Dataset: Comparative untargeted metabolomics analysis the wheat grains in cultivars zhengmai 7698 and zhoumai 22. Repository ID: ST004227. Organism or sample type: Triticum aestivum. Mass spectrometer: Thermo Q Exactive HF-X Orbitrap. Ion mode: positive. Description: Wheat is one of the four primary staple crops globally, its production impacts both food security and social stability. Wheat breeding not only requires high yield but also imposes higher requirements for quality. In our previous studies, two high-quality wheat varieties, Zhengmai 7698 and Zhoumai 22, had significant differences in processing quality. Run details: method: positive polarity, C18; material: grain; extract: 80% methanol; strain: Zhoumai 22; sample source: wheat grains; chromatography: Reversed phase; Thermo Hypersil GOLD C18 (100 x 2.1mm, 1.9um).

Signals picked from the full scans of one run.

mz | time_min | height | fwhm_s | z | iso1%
601.175 | 5.40 | 4.2e6 | 4 | - | -
202.087 | 5.40 | 4.1e6 | 4 | - | -
355.238 | 5.40 | 3.9e6 | 21 | - | -
217.098 | 5.40 | 3.8e6 | 4 | - | -
263.092 | 5.41 | 2.9e7 | 5 | 1 | 15
373.111 | 5.41 | 2.2e7 | 5 | 1 | 16
281.102 | 5.41 | 1.4e7 | 5 | 1 | 14
149.023 | 5.41 | 8.4e6 | 6 | - | -
189.091 | 5.41 | 7.1e6 | 12 | - | -
389.121 | 5.41 | 6.7e6 | 7 | - | -
571.237 | 5.41 | 4.8e6 | 6 | - | -
189.016 | 5.41 | 4.8e6 | 5 | - | -
342.176 | 5.41 | 4.2e6 | 4 | - | -
127.076 | 5.41 | 4.0e6 | 5 | - | -
448.250 | 5.41 | 3.7e6 | 20 | - | -
219.102 | 5.42 | 1.8e7 | 6 | 1 | 16
359.170 | 5.42 | 1.5e7 | 5 | 1 | 18
181.050 | 5.42 | 1.3e7 | 29 | - | -
535.145 | 5.42 | 9.4e6 | 5 | 1 | 29
163.039 | 5.42 | 7.0e6 | 7 | - | -
301.127 | 5.42 | 5.2e6 | 4 | - | -
481.264 | 5.42 | 5.2e6 | 5 | - | -
557.127 | 5.42 | 4.1e6 | 5 | - | -
575.211 | 5.43 | 9.1e6 | 5 | 1 | 34
413.121 | 5.43 | 8.4e6 | 5 | - | -
609.181 | 5.43 | 6.8e6 | 4 | 1 | 32
831.306 | 5.43 | 4.7e6 | 5 | 1 | 44
633.180 | 5.43 | 4.3e6 | 6 | - | -
631.164 | 5.43 | 4.0e6 | 5 | - | -
247.095 | 5.43 | 3.7e6 | 9 | - | -
207.138 | 5.44 | 2.1e7 | 7 | 1 | 14
619.201 | 5.44 | 1.1e7 | 6 | 1 | 32
715.186 | 5.44 | 9.1e6 | 5 | 1 | 33
433.328 | 5.44 | 8.9e6 | 27 | - | -
513.140 | 5.44 | 8.8e6 | 5 | 1 | 25
284.147 | 5.44 | 7.5e6 | 5 | - | -
399.142 | 5.44 | 6.9e6 | 5 | - | -
435.184 | 5.44 | 6.0e6 | 5 | - | -
573.195 | 5.44 | 5.7e6 | 6 | - | -
639.206 | 5.44 | 4.2e6 | 5 | - | -
405.239 | 5.44 | 4.1e6 | 23 | - | -
675.191 | 5.44 | 3.7e6 | 5 | - | -
263.139 | 5.45 | 8.2e6 | 14 | - | -
469.169 | 5.45 | 6.6e6 | 4 | - | -
223.142 | 5.45 | 6.3e6 | 4 | - | -
341.139 | 5.45 | 5.6e6 | 8 | - | -
312.166 | 5.45 | 4.9e6 | 5 | - | -
525.159 | 5.45 | 4.4e6 | 9 | - | -
211.095 | 5.45 | 4.4e6 | 8 | - | -
387.163 | 5.45 | 4.1e6 | 15 | - | -
281.136 | 5.45 | 3.8e6 | 29 | - | -
603.206 | 5.46 | 2.0e7 | 5 | 1 | 32
206.082 | 5.46 | 1.7e7 | 5 | 1 | 12
347.122 | 5.46 | 1.3e7 | 4 | - | -
325.140 | 5.46 | 1.2e7 | 5 | - | -
351.106 | 5.46 | 1.1e7 | 6 | - | -
199.058 | 5.46 | 1.1e7 | 5 | - | -
265.141 | 5.46 | 9.3e6 | 27 | - | -
297.168 | 5.46 | 7.4e6 | 9 | - | -
592.225 | 5.46 | 6.1e6 | 5 | 1 | 49
419.171 | 5.46 | 5.8e6 | 19 | - | -
227.187 | 5.46 | 5.8e6 | 4 | - | -
149.096 | 5.46 | 5.4e6 | 22 | - | -
354.145 | 5.46 | 5.1e6 | 5 | - | -
385.161 | 5.46 | 4.4e6 | 4 | - | -
783.248 | 5.46 | 4.1e6 | 8 | - | -
379.090 | 5.46 | 4.1e6 | 5 | - | -
343.081 | 5.46 | 4.0e6 | 6 | - | -
421.148 | 5.46 | 3.8e6 | 6 | - | -
265.105 | 5.46 | 3.7e6 | 23 | - | -
401.160 | 5.47 | 2.8e7 | 7 | 1 | 25
485.106 | 5.47 | 1.2e7 | 4 | 1 | 23
433.113 | 5.47 | 8.4e6 | 5 | 1 | 27
330.110 | 5.47 | 8.3e6 | 6 | - | -
569.321 | 5.47 | 6.6e6 | 4 | 2 | 56
561.159 | 5.47 | 5.5e6 | 5 | - | -
205.087 | 5.47 | 4.6e6 | 7 | - | -
529.169 | 5.47 | 4.0e6 | 13 | - | -
305.136 | 5.48 | 5.9e6 | 12 | - | -
515.190 | 5.48 | 5.9e6 | 4 | - | -
579.386 | 5.48 | 3.8e6 | 8 | - | -
427.281 | 5.49 | 2.9e7 | 19 | 1 | 26
361.148 | 5.49 | 1.2e7 | 5 | - | -
521.221 | 5.49 | 7.8e6 | 5 | 1 | 26
571.323 | 5.49 | 6.3e6 | 6 | - | -
239.126 | 5.49 | 5.5e6 | 28 | - | -
175.148 | 5.49 | 4.8e6 | 10 | - | -
369.133 | 5.49 | 4.2e6 | 18 | - | -
445.171 | 5.50 | 2.4e7 | 5 | 1 | 23
159.102 | 5.50 | 1.5e7 | 4 | - | -
545.200 | 5.50 | 1.0e7 | 5 | - | -
183.099 | 5.50 | 9.9e6 | 8 | - | -
421.184 | 5.50 | 9.1e6 | 5 | 1 | 23
179.107 | 5.50 | 8.9e6 | 13 | - | -
527.153 | 5.50 | 7.5e6 | 5 | 1 | 31
335.134 | 5.50 | 6.4e6 | 5 | - | -
411.129 | 5.50 | 5.5e6 | 4 | - | -
371.149 | 5.50 | 4.7e6 | 18 | - | -
665.386 | 5.50 | 4.6e6 | 7 | - | -
437.096 | 5.50 | 4.5e6 | 4 | - | -
381.189 | 5.50 | 4.3e6 | 38 | - | -
193.087 | 5.51 | 1.6e7 | 14 | 1 | 14
555.328 | 5.51 | 7.5e6 | 6 | 1 | 31
453.247 | 5.51 | 6.9e6 | 5 | - | -
235.094 | 5.51 | 6.6e6 | 5 | - | -
295.152 | 5.51 | 5.9e6 | 42 | - | -
404.156 | 5.51 | 5.3e6 | 4 | - | -
183.066 | 5.52 | 1.8e7 | 4 | - | -
370.122 | 5.52 | 7.2e6 | 17 | - | -
639.192 | 5.52 | 6.8e6 | 4 | 1 | 33
497.143 | 5.52 | 6.2e6 | 4 | - | -
401.122 | 5.52 | 6.1e6 | 13 | - | -
657.324 | 5.52 | 6.0e6 | 6 | 1 | 31
799.279 | 5.52 | 5.4e6 | 6 | 1 | 48
748.264 | 5.52 | 4.7e6 | 4 | 1 | 46
767.253 | 5.52 | 4.6e6 | 5 | - | -
155.070 | 5.52 | 4.3e6 | 7 | - | -
240.085 | 5.53 | 2.0e7 | 5 | 1 | 11
829.290 | 5.53 | 1.8e7 | 5 | 1 | 39
172.097 | 5.53 | 8.1e6 | 5 | - | -
641.329 | 5.53 | 5.5e6 | 6 | 1 | 37
271.115 | 5.53 | 4.4e6 | 11 | - | -
191.071 | 5.53 | 4.3e6 | 22 | - | -
125.060 | 5.54 | 9.3e6 | 5 | - | -
171.099 | 5.54 | 8.1e6 | 6 | - | -
254.137 | 5.54 | 6.5e6 | 5 | - | -
218.103 | 5.54 | 6.4e6 | 5 | - | -
331.137 | 5.54 | 5.4e6 | 5 | - | -
215.126 | 5.54 | 4.9e6 | 6 | - | -
379.101 | 5.54 | 4.7e6 | 5 | - | -
915.290 | 5.54 | 4.3e6 | 5 | 1 | 47
299.130 | 5.54 | 4.1e6 | 4 | - | -
165.090 | 5.54 | 4.0e6 | 11 | - | -
885.279 | 5.54 | 3.9e6 | 5 | - | -
210.110 | 5.55 | 2.7e7 | 4 | 1 | 8
587.174 | 5.55 | 2.4e7 | 4 | 1 | 28
425.179 | 5.55 | 2.4e7 | 8 | 1 | 23
185.081 | 5.55 | 2.1e7 | 5 | 1 | 11
241.144 | 5.55 | 1.9e7 | 5 | 1 | 15
493.190 | 5.55 | 1.9e7 | 5 | 1 | 21
453.294 | 5.55 | 1.7e7 | 19 | 1 | 26
431.312 | 5.55 | 1.2e7 | 22 | 1 | 27
443.168 | 5.55 | 8.5e6 | 5 | 1 | 23
357.116 | 5.55 | 7.6e6 | 5 | - | -
457.148 | 5.55 | 7.0e6 | 5 | - | -
579.171 | 5.55 | 5.4e6 | 5 | - | -
575.354 | 5.55 | 4.6e6 | 15 | - | -
827.275 | 5.55 | 4.2e6 | 5 | 1 | 48
645.217 | 5.55 | 3.7e6 | 4 | - | -
485.160 | 5.56 | 1.0e7 | 5 | 1 | 26
429.248 | 5.56 | 7.3e6 | 20 | - | -
433.280 | 5.56 | 7.0e6 | 4 | - | -
389.179 | 5.56 | 6.8e6 | 5 | - | -
135.044 | 5.56 | 6.6e6 | 5 | - | -
248.113 | 5.56 | 6.1e6 | 5 | - | -
479.193 | 5.56 | 5.1e6 | 5 | - | -
430.300 | 5.56 | 4.4e6 | 23 | - | -
121.029 | 5.56 | 4.1e6 | 5 | - | -
431.264 | 5.56 | 3.8e6 | 9 | - | -
226.142 | 5.57 | 2.5e7 | 4 | - | -
195.066 | 5.57 | 1.6e7 | 4 | - | -
194.115 | 5.57 | 1.4e7 | 5 | - | -
270.095 | 5.57 | 1.4e7 | 5 | - | -
411.090 | 5.57 | 8.6e6 | 4 | - | -
411.106 | 5.57 | 5.3e6 | 4 | - | -
427.158 | 5.57 | 5.1e6 | 4 | - | -
279.121 | 5.57 | 3.9e6 | 26 | - | -
172.133 | 5.57 | 3.7e6 | 4 | - | -
237.110 | 5.58 | 1.5e7 | 5 | 1 | 12
415.317 | 5.58 | 1.4e7 | 9 | 1 | 25
356.116 | 5.58 | 1.2e7 | 5 | - | -
467.274 | 5.58 | 8.8e6 | 26 | 1 | 20
445.292 | 5.58 | 8.5e6 | 27 | 1 | 25
430.171 | 5.58 | 5.6e6 | 5 | - | -
256.079 | 5.58 | 5.6e6 | 6 | - | -
739.221 | 5.58 | 4.6e6 | 5 | 1 | 43
304.080 | 5.58 | 4.1e6 | 4 | - | -
277.105 | 5.59 | 2.9e7 | 5 | 1 | 14
429.297 | 5.59 | 1.8e7 | 23 | - | -
417.333 | 5.59 | 1.7e7 | 11 | 1 | 27
437.299 | 5.59 | 1.5e7 | 10 | 1 | 26
573.339 | 5.59 | 8.5e6 | 8 | 1 | 29
595.321 | 5.59 | 5.6e6 | 8 | - | -
575.304 | 5.59 | 5.3e6 | 23 | - | -
795.248 | 5.59 | 5.2e6 | 6 | 1 | 48
557.344 | 5.60 | 1.7e7 | 6 | 1 | 32
983.280 | 5.60 | 1.6e7 | 6 | 1 | 47
175.039 | 5.60 | 1.4e7 | 12 | - | -
167.071 | 5.60 | 1.0e7 | 20 | - | -
195.102 | 5.60 | 1.0e7 | 4 | - | -
577.320 | 5.60 | 7.7e6 | 10 | 1 | 33
441.116 | 5.60 | 5.4e6 | 7 | - | -
259.094 | 5.60 | 4.9e6 | 5 | - | -
217.084 | 5.60 | 4.9e6 | 5 | - | -
455.170 | 5.60 | 4.6e6 | 6 | - | -
583.166 | 5.60 | 4.4e6 | 7 | - | -
317.066 | 5.60 | 3.9e6 | 4 | - | -
413.217 | 5.60 | 3.9e6 | 15 | - | -
811.279 | 5.60 | 1.8e7 | 6 | 1 | 46
209.081 | 5.60 | 1.7e7 | 13 | 1 | 12
